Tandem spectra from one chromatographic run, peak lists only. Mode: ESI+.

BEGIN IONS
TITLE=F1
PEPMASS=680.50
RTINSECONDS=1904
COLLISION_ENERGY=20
607.40 23
663.46 100
664.47 56
665.47 18
END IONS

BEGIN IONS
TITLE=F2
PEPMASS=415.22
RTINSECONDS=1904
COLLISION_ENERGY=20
119.09 100
END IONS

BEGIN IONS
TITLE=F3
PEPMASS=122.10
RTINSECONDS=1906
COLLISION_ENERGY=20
122.10 100
END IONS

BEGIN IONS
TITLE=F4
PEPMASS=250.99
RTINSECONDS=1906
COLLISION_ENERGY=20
196.97 83
223.98 97
241.99 100
251.00 74
END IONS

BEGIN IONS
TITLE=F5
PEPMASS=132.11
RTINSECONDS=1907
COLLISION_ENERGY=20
86.10 100
END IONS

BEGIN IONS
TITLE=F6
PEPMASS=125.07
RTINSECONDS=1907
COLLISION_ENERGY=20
125.08 100
END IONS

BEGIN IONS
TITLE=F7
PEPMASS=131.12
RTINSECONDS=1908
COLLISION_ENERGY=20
84.08 26
86.10 100
END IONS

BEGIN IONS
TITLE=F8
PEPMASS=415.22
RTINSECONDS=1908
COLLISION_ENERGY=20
119.09 100
END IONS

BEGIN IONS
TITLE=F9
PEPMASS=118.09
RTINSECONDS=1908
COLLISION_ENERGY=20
72.08 100
END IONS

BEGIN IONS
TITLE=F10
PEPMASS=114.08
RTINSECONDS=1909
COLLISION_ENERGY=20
70.07 100
114.07 88
END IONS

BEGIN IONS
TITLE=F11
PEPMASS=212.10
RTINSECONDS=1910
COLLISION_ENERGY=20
212.10 100
END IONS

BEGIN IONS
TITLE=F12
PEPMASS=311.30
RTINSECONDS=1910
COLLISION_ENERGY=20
91.06 100
149.03 21
311.21 19
END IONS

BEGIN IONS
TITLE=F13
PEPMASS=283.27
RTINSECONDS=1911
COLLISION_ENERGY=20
73.03 100
END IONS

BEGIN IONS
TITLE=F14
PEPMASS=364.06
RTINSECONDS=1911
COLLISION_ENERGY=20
114.07 100
END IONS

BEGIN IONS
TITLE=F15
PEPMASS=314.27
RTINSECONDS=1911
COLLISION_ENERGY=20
91.06 100
149.03 47
297.29 49
END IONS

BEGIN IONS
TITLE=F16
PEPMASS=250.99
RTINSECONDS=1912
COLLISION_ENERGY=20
196.97 57
223.98 100
241.99 94
251.00 46
END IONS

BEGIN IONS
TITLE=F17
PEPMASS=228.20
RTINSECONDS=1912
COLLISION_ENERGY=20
81.07 36
83.09 55
95.09 100
109.11 70
END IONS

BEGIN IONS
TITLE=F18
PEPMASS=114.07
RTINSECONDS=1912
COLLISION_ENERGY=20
70.07 100
114.07 87
END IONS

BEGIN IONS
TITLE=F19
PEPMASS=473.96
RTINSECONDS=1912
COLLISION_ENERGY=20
464.96 88
473.97 100
END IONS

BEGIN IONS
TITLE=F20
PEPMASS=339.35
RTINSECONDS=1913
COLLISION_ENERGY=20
90.06 100
97.11 92
325.32 87
END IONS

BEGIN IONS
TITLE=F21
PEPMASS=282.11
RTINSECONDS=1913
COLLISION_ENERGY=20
73.03 94
282.11 100
END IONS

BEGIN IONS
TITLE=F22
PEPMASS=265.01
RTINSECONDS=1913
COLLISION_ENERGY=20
196.97 19
223.98 72
241.99 71
250.99 100
251.99 32
END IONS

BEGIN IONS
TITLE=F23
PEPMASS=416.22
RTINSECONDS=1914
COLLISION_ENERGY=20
119.09 100
END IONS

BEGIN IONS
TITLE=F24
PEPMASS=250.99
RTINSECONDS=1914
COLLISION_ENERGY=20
196.97 54
223.98 100
241.99 91
250.99 40
END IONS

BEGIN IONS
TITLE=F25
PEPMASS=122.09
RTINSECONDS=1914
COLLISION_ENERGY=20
122.10 100
END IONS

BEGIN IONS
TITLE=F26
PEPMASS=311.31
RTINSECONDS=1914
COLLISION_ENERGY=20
91.06 100
149.03 51
311.21 65
END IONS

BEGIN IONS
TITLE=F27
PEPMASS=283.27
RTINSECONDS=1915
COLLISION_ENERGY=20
265.01 100
END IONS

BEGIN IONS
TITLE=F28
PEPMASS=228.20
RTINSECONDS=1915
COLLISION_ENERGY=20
67.06 42
81.07 50
83.09 37
95.09 78
109.11 100
END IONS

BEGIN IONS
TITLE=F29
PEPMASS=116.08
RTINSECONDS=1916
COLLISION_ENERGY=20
70.07 25
72.08 100
114.07 18
END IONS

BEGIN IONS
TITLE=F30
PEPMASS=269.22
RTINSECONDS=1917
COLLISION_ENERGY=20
98.99 12
223.98 48
241.99 43
251.00 100
251.99 21
END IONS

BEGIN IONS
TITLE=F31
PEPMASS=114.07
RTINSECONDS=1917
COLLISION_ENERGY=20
70.07 89
114.07 100
END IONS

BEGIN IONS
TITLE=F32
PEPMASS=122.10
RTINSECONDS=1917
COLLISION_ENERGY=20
122.10 100
END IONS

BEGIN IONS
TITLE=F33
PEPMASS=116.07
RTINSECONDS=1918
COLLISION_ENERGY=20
70.07 42
72.08 100
END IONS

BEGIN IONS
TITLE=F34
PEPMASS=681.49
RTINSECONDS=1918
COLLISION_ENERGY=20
607.40 21
608.41 11
663.46 100
664.47 47
665.47 12
END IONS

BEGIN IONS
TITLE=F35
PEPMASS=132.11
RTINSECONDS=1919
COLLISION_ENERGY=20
69.07 21
86.10 100
END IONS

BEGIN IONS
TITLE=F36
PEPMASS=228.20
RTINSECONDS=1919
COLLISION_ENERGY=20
67.06 48
81.07 40
83.09 40
95.09 100
109.11 52
END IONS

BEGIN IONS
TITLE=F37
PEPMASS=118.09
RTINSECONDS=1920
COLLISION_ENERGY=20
72.08 100
END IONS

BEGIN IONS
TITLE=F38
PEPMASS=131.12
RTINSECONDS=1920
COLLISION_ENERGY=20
86.10 100
END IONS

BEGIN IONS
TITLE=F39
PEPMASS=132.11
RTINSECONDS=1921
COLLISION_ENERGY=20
86.10 100
END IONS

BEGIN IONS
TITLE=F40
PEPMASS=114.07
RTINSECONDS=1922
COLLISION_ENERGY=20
70.07 100
114.07 58
END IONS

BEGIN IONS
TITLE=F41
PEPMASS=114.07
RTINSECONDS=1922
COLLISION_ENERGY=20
70.07 81
114.07 100
END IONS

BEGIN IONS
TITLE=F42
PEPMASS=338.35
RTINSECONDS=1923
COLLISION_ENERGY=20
90.06 88
338.35 100
END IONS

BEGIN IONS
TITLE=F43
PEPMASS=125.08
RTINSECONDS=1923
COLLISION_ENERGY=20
125.08 100
END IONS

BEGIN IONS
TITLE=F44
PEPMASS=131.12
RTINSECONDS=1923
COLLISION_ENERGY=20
86.10 100
131.12 19
END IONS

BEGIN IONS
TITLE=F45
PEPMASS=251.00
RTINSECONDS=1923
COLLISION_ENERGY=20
196.97 53
223.98 100
242.00 99
251.00 54
END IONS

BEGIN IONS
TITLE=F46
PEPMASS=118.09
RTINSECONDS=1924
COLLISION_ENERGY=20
70.07 14
72.08 100
END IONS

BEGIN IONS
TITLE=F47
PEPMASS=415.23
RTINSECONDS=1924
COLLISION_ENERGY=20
119.09 100
END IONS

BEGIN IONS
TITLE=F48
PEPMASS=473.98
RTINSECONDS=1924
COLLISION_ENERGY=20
464.97 100
END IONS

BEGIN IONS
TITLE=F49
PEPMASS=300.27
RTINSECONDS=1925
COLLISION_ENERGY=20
283.27 100
END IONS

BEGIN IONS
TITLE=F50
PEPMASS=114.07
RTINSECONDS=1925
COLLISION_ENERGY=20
70.07 100
114.07 68
END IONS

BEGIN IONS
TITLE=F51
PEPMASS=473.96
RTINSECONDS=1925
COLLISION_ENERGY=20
464.96 60
473.97 100
END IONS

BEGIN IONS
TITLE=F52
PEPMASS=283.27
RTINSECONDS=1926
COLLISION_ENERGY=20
73.03 100
END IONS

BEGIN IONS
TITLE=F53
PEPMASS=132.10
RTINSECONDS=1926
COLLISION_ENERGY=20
86.10 100
END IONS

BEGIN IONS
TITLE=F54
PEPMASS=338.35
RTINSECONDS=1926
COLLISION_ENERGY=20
90.06 70
338.35 100
END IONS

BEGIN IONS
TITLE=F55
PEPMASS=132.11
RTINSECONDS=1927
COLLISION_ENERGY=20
86.10 100
89.07 16
END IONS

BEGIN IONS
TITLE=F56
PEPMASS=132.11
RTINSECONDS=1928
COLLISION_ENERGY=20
86.10 100
END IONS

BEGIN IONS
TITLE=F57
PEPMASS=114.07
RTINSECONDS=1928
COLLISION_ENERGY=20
70.07 100
114.07 66
END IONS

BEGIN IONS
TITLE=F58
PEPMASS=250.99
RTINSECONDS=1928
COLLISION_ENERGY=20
196.97 44
223.98 100
241.99 85
250.99 42
END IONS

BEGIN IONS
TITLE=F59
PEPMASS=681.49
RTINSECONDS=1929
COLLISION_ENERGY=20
607.40 25
608.40 10
663.46 100
664.47 56
665.47 17
END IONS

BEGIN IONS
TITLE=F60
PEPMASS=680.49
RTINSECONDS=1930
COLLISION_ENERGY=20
607.40 20
608.41 11
663.47 100
664.47 42
665.47 12
END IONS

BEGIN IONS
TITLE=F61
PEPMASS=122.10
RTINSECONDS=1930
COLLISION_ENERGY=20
122.10 100
END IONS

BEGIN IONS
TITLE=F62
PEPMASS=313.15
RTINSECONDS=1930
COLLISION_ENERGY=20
91.06 100
149.03 20
279.24 23
297.28 24
311.21 21
END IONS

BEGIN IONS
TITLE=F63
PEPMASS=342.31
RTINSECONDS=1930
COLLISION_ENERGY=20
90.06 100
325.32 80
END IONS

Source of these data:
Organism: Homo sapiens
Instrument: Bruker Impact II QqTOF
Run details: clinical group: decompensated NAFLD-related cirrhosis; method: HILIC; SeQuant ZIC-pHILIC Column; Bruker Impact II QqTOF; material: serum; chromatography: HILIC; SeQuant ZIC-pHILIC Column
Data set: Cirrhosis-related metabolomics study
